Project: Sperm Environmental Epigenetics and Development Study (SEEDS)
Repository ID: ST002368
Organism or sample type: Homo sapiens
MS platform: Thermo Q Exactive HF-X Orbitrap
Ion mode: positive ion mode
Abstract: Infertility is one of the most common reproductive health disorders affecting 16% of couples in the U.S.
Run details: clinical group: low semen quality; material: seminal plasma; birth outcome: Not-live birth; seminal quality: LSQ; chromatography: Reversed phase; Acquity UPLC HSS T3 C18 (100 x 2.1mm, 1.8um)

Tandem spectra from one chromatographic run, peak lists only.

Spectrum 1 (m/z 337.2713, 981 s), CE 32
MZ,Relative
189.0055,1000
225.0421,544
174.9898,506
170.9956,491
185.0119,435
335.1527,382
337.2763,364
203.0210,361
239.0578,357
199.0278,251
218.8663,230
130.9999,221
211.0264,204
167.0370,193
157.0163,187
143.0002,178
153.0205,170
181.0529,168
140.9838,167
202.8731,161
220.8835,160
171.0318,152
290.9630,149
165.0210,144
308.9781,141
182.9950,132
169.0161,126
253.0741,124

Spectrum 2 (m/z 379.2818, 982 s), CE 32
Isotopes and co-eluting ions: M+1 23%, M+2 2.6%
MZ,Relative
379.2818,1000
302.7823,5

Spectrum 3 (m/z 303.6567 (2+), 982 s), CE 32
MZ,Relative
240.0996,1000
184.0740,401
104.1070,269
86.0964,229
368.2109,214
314.0282,164
256.0182,162
125.0001,156
69.0696,124
95.0858,122
295.1511,115
315.0264,112
181.0238,108
366.2168,103
83.0856,92
259.0034,89
97.1015,86
218.8891,85
81.0701,82
241.1032,80
107.0702,77
89.0601,73
189.0058,71
57.0703,71
200.8794,64
258.0065,61
131.0006,57
55.0546,56

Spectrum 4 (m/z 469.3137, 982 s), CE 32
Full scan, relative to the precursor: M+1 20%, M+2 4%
MZ,Relative
469.3143,1000
451.3025,12
184.0741,11
176.9938,8
203.8809,7
104.1069,6
97.0259,6

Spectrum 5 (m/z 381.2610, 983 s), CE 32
MZ,Relative
381.2885,1000

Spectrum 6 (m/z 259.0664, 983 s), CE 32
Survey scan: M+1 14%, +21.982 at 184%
MZ,Relative
245.0509,1000
215.0400,910
185.0312,278
218.8663,144
197.0295,127
227.0494,112
167.0194,105
219.8750,98
201.0250,96
82.9448,63
157.0145,55
80.9479,55
213.0279,49
241.0384,48
183.0142,48
131.0010,43

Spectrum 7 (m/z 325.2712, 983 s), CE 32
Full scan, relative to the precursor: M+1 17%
MZ,Relative
325.2719,1000
220.8834,107
202.8739,95
296.9527,88
308.9729,63
290.9635,61
218.8672,61
314.9619,49
278.9428,25
80.9479,25
67.9351,24
203.8796,21
84.9379,21
201.8654,20
242.9052,20
219.8739,19
221.8835,17
234.9010,14
309.9685,13
51.9403,12
291.9631,10
143.9503,10
230.8740,9
272.9529,9
310.9432,8
83.9292,8
315.9644,8
144.9581,8

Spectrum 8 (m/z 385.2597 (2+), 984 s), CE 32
MZ,Relative
413.2217,1000
80.9478,838
181.0737,831
163.0617,675
245.0333,523
265.2548,456
69.0703,449
414.2218,425
121.1016,415
95.0857,390
299.0574,368
83.0860,365
97.1013,331
81.0697,322
135.1170,314
231.0177,310
259.0486,303
339.2950,283
67.0543,250
57.0702,245
337.1817,244
109.1019,242
353.1877,231
82.9449,219
266.9825,206
340.1866,195
205.6385,190
522.9748,188

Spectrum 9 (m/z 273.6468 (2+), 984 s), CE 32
MZ,Relative
220.8833,1000
218.8679,560
202.8722,514
219.8733,433
221.8851,274
201.8642,260
203.8790,259
67.9349,257
51.9404,163
216.9560,134
212.9738,116
503.2426,110
234.9010,108
217.9525,103
121.0286,96
217.8560,81
84.9379,75
167.0333,71
232.8855,70
215.9371,66
227.9757,64
136.9316,58
485.2423,57
504.2333,56
216.8861,56
102.9488,54
183.9132,49
240.9593,49

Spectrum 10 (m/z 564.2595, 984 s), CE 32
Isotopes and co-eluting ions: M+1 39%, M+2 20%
MZ,Relative
271.9830,1000
503.2037,618
215.9565,540
213.9419,367
228.9416,292
181.0518,145
564.2579,129
195.0688,119
80.9474,107
335.0164,102
321.0038,84
294.9905,82
185.9465,82
306.9817,68
81.0699,63
73.9508,59
153.0225,58
56.9550,56

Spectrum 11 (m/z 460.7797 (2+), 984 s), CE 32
MZ,Relative
415.2134,1000
414.2175,911
271.9845,333
897.5983,303
302.8081,302
417.2371,298
80.9482,261
340.1838,255
261.0415,182
215.9559,179
654.5723,167
888.9124,167
275.0649,166
396.1977,165
246.0354,160
247.0259,154
259.0504,152
224.8338,149
347.7972,145
139.4665,138
259.3742,137
121.1008,136
102.6497,131
201.1758,130

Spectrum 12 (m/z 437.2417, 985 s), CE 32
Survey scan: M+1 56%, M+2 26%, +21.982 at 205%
MZ,Relative
80.9480,1000
184.0739,301
264.2719,57
256.0033,56
86.0960,55
227.0601,53
52.9695,50
69.9200,47
275.9943,44
66.9704,41

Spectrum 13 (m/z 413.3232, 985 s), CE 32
MZ,Relative
245.0318,1000
231.0155,991
301.1438,891
259.0479,560
181.0526,515
273.0638,432
195.0686,412
131.0002,397
251.1306,333
167.0349,330
189.0105,315
287.0795,304
166.9832,263
157.0158,260
237.1176,255
209.0818,251
153.0209,225
223.0994,224
395.2080,221
145.0158,209
204.9996,185
171.0324,184
203.0222,183
143.0004,175
411.2008,161
217.0371,156
227.0207,155
140.9846,155

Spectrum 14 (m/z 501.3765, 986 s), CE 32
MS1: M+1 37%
MZ,Relative
501.3790,1000
80.9479,28
82.9455,18
302.7919,14
149.9627,12
108.8486,11
146.9807,11
180.1454,10

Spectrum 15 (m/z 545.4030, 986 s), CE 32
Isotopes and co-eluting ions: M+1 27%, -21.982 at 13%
MZ,Relative
545.4047,1000
104.1065,27
80.9479,26
302.7643,16
487.2963,14
76.9271,12

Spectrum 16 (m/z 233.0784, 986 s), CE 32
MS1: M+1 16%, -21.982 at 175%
MZ,Relative
233.0749,1000
219.0259,316
106.9597,284
201.0446,274
173.0484,233
124.9698,185
104.9634,115
144.0745,112
205.0104,98
84.9595,93
144.1034,86
56.9654,68

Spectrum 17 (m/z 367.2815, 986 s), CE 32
MZ,Relative
367.2818,1000

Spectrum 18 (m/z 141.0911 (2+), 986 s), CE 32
MZ,Relative
127.0345,1000
113.0191,568
127.0148,200
95.0084,116
127.0551,62
130.9815,61
96.9621,54
116.9668,53
114.0907,51
80.9455,46

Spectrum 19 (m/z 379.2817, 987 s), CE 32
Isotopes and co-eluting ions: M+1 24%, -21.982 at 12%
MZ,Relative
379.2813,1000
175.1814,18

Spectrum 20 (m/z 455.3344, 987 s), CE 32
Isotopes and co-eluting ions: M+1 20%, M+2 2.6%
MZ,Relative
455.3344,1000
50.5893,28
50.5953,15

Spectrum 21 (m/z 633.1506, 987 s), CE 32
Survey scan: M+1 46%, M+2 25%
MZ,Relative
633.1511,1000
80.9482,36
75.0555,21
579.4669,20
282.2017,18

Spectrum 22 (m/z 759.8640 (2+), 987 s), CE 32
MZ,Relative
598.8917,1000
599.8925,325
439.9149,323
757.8639,196
596.8992,168
453.9279,138
184.0732,126
405.8741,119
920.8447,97
584.9078,93
597.8962,91
435.9217,88
600.8972,83
397.9114,73
612.8916,71
437.9155,67
291.8074,63
307.7985,63
303.8084,53
440.9177,52
423.8882,49
918.8495,49
538.8681,47
759.8653,45
276.9472,44
380.7380,42
556.8814,42
467.9191,41

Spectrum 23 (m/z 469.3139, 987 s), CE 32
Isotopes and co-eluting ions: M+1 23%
MZ,Relative
184.9505,1000
80.9477,195
327.2918,142
437.1969,98
184.9813,96
302.7773,93
451.2881,87
185.9486,84
200.2430,79
82.9452,77
111.8742,77
218.8712,76
419.9828,75
101.0955,66

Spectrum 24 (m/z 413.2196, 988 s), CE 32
MZ,Relative
161.0294,1000
301.1422,940
259.0450,296
189.0158,274
273.0627,206
181.0526,200
171.0037,186
245.0328,162
231.0144,159
166.9853,155
153.0214,152
131.0002,150
265.1464,148
195.0679,147
157.0161,146
91.0542,139
205.0019,134
209.0822,133
167.0363,128
241.0366,119
223.0981,106
133.0350,95
203.0233,94
80.9477,93
255.0524,86
142.9995,84
186.9891,69
179.0389,67

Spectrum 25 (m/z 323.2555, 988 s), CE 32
MZ,Relative
208.8837,1000
308.9354,694
190.8726,438
72.9369,308
206.8673,274
323.2511,271
84.9376,196
224.8778,194
218.8658,183
220.8824,168
191.8792,138
290.9243,138
102.9478,125
309.9371,118
252.8723,113
209.8849,112
207.8721,107
226.8948,104
248.8774,94
80.9478,87
55.9346,86
236.8770,86
234.8602,78
131.9513,77
222.8981,73
188.8564,72
144.9946,72
202.8737,66

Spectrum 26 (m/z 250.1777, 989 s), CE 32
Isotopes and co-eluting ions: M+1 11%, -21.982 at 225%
MZ,Relative
250.1815,1000
98.9839,102
145.9669,92
235.9628,67
173.0111,64
161.0105,54
232.0772,49
99.0799,47
163.9772,44
221.9470,41
80.9477,32
127.9557,31
50.0522,27

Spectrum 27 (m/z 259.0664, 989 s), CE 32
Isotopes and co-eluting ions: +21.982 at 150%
MZ,Relative
245.0507,1000
215.0403,974
185.0294,277
197.0293,135
167.0187,110
218.8709,106
219.8744,102
227.0481,85
201.0250,81
82.9449,72
80.9479,63
183.0157,54
213.0269,51
201.8647,49
231.0346,46
67.9350,41

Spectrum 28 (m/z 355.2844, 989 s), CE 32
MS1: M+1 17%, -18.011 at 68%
MZ,Relative
285.0109,1000
73.0467,886
91.0568,741
142.9389,708
323.1652,594
57.0703,559
80.9477,547
86.0964,495
71.0854,471
95.0846,457
109.1011,355
82.9457,319

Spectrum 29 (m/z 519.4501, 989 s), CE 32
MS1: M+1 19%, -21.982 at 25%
MZ,Relative
195.9453,1000
213.9568,936
221.9589,654
477.2078,467
250.9696,428
251.9759,408
194.9484,385
239.9746,364
275.0698,350
280.7393,334
238.9635,296
102.8693,276

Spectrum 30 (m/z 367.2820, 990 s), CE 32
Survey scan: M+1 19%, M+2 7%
MZ,Relative
367.2845,1000
180.8191,101
169.3430,93
218.3228,91
209.3670,91
87.0643,89
85.4487,86

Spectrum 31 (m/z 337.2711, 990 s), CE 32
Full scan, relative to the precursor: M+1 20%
MZ,Relative
337.2708,1000
218.8682,92
202.8745,70
290.9655,56
308.9767,40
220.8826,33
201.8656,27
272.9528,27
203.8778,21
219.8716,19
258.8656,15
242.9053,15
216.8898,13
308.8951,12
67.9348,10
322.9211,10
230.8690,9
231.7754,9
190.8723,8
65.0901,8
101.8598,8
65.0653,8
148.8656,7

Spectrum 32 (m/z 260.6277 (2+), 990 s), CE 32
MZ,Relative
219.8759,1000
246.0531,481
220.8800,430
201.8675,403
216.0408,392
213.9576,353
247.0515,305
214.9334,276
477.2157,259
226.9424,243
217.0372,237
67.9350,224
84.9375,222
168.9247,217
65.2789,206
203.8835,200
198.0286,193
231.9714,193
202.8717,190
170.9145,176
218.8687,175
203.9362,174
188.9241,168
57.0702,150
185.9292,147
80.9478,144
199.6954,140
65.2854,139

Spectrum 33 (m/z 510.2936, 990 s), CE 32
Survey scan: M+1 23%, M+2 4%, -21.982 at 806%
MZ,Relative
449.2404,1000
510.2935,685
167.9798,664
124.9378,203
62.9820,54

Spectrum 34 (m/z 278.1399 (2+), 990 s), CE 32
MZ,Relative
216.9557,1000
480.2056,708
229.9375,661
478.1819,627
124.0156,413
149.9850,382
57.0701,352
181.0518,341
72.9370,314
208.8829,290
80.9480,283
236.1723,280
195.0696,276
167.0367,268
196.9294,263
191.9229,259
173.9131,257
479.2108,256
209.8829,254
247.9486,253
95.0857,247
272.9767,245
145.0173,231
97.1013,226
81.0702,225
157.0158,210
69.0701,195
206.8688,189

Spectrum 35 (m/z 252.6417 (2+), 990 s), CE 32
MZ,Relative
197.1176,1000
98.9847,509
461.2298,319
141.0553,294
175.0070,287
87.0805,219
195.9135,196
210.8844,174
99.0805,167
74.9375,156
163.0067,152
220.0132,134
136.9313,131
57.0702,130
179.1057,129
221.0133,117
154.9412,117
196.9169,116
95.0857,115
228.8928,111
180.9245,110
221.1149,108
443.2220,102
221.1571,95
237.9574,78
81.0703,66
250.2912,66
107.3005,56

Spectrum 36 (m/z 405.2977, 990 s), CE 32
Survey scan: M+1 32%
MZ,Relative
360.3214,1000
80.9481,801
302.7964,707
164.9408,692

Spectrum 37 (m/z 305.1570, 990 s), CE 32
MZ,Relative
305.1592,1000
220.8839,351
218.8681,299
202.8732,225
219.8757,103
201.8653,99
290.9620,96
67.9351,83
203.8792,72
242.9058,56
234.8979,54
51.9404,51
216.8889,37
221.8847,34
84.9375,30
276.8540,26
230.8681,25
277.8532,24
232.8847,24
102.9479,22
184.8638,20
217.8575,19
204.8847,17
202.9150,14
272.9497,14
68.9427,14

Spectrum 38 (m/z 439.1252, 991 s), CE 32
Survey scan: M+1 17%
MZ,Relative
439.1223,1000
184.0744,134
266.2844,54
80.9475,43
270.7988,27
82.9447,26
136.1293,23

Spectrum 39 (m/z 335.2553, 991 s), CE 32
MZ,Relative
335.2582,1000
303.1393,214
80.9472,159
91.0543,121
216.8738,83
288.9666,81
236.0901,60
299.1974,59
256.8653,59
306.9827,58
96.0414,55
113.9369,50

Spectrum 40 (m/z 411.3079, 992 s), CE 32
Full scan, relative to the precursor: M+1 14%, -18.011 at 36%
MZ,Relative
411.3096,1000
333.1758,328
315.1645,178
351.1811,150
80.9483,99
176.9868,69
175.0065,67
191.0021,61
160.9927,59
172.9921,46
90.9775,44
347.1956,44
147.0126,39
189.0232,38
82.9445,35
132.9947,35
215.0392,34
179.0033,33
313.2094,31
295.1949,28
197.0682,27
126.8560,24

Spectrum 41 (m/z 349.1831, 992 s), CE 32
MZ,Relative
349.1827,1000
272.9823,100
178.9836,37
192.9991,35
335.1739,32
320.9551,31
317.1582,29
139.0151,28
200.8776,26
218.8883,22
177.0045,22
180.9981,20
302.9447,20
120.9778,18
216.8728,17
189.0044,16
149.0088,15
174.9892,14
134.9928,12
162.9890,12
163.0227,11
220.2247,10

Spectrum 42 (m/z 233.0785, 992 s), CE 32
MZ,Relative
106.9592,1000
219.0270,745
124.9696,608
173.0480,481
144.1020,404
144.0727,369
201.0458,342
185.9847,333
104.9634,317
201.0122,304
116.9841,221
80.9485,218

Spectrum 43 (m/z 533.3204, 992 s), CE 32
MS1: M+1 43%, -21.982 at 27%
MZ,Relative
519.1740,1000
501.1549,308
80.9481,294
104.1067,290
248.9122,271
343.1871,256
190.8733,232
360.4332,183
136.9128,175
375.1762,168
234.7441,164

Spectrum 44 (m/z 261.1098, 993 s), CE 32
MZ,Relative
247.0508,1000
220.8803,919
217.0373,459
219.8734,382
202.8703,371
218.8701,370
67.9345,294
203.8795,242
84.9377,223

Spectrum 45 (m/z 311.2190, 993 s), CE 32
MZ,Relative
311.2216,1000
309.1505,297
307.1351,161
189.0045,61
72.9372,58
70.9577,42
305.1232,36
225.0450,35
185.0126,34
174.9909,31
199.0280,24
151.0213,23
165.0370,22
203.0205,20
170.9967,20
279.1090,19
126.9848,19
128.9639,19
257.0898,19
130.9802,19
131.0005,18
267.1020,17
90.9480,17
213.0440,17
243.0689,15
67.0543,14
251.0730,14
143.0023,14

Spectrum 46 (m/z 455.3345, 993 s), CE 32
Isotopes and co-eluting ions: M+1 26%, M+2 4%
MZ,Relative
455.3342,1000
50.5893,30
50.5953,15
113.8434,6

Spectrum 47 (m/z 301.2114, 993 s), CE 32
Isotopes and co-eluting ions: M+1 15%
MZ,Relative
301.2115,1000
240.2307,15
214.9042,14
189.0056,13
217.8920,13
199.8846,13
200.8891,12
218.8674,11
184.8900,11
141.0931,11
201.8951,10
212.1382,8
245.0757,8
80.9481,8
122.0310,8

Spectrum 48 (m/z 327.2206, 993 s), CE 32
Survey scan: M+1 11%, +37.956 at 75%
MZ,Relative
313.2051,1000
295.1945,445
98.9842,203
80.9480,57
174.9921,51

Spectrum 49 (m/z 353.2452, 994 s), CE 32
MZ,Relative
80.9479,1000
324.9520,919
266.9837,619
306.9453,504

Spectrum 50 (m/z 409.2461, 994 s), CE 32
MZ,Relative
331.1774,1000
313.1676,667
349.1852,407
189.0059,282
174.9904,256
158.9959,255
173.0119,254
81.0185,244
80.9480,184
170.9966,161
345.1971,139
185.0122,120
250.1787,117
251.1799,112
351.2315,108
177.0054,108
156.9824,101
209.0839,96
187.0279,96
195.0671,94
145.0163,93
167.0364,84
131.0008,82
142.9995,81
255.1603,74
332.1795,73
94.0270,70
222.1806,63

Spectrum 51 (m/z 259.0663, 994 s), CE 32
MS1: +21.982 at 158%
MZ,Relative
215.0403,1000
245.0507,977
185.0300,318
197.0292,138
167.0193,123
219.8770,115
227.0494,108
218.8705,106
82.9453,102
80.9481,85
201.0245,75
183.0163,69
213.0268,68
163.1496,60
170.1188,56
201.8661,52
97.1017,47
67.9354,45
231.0364,43
83.0856,43
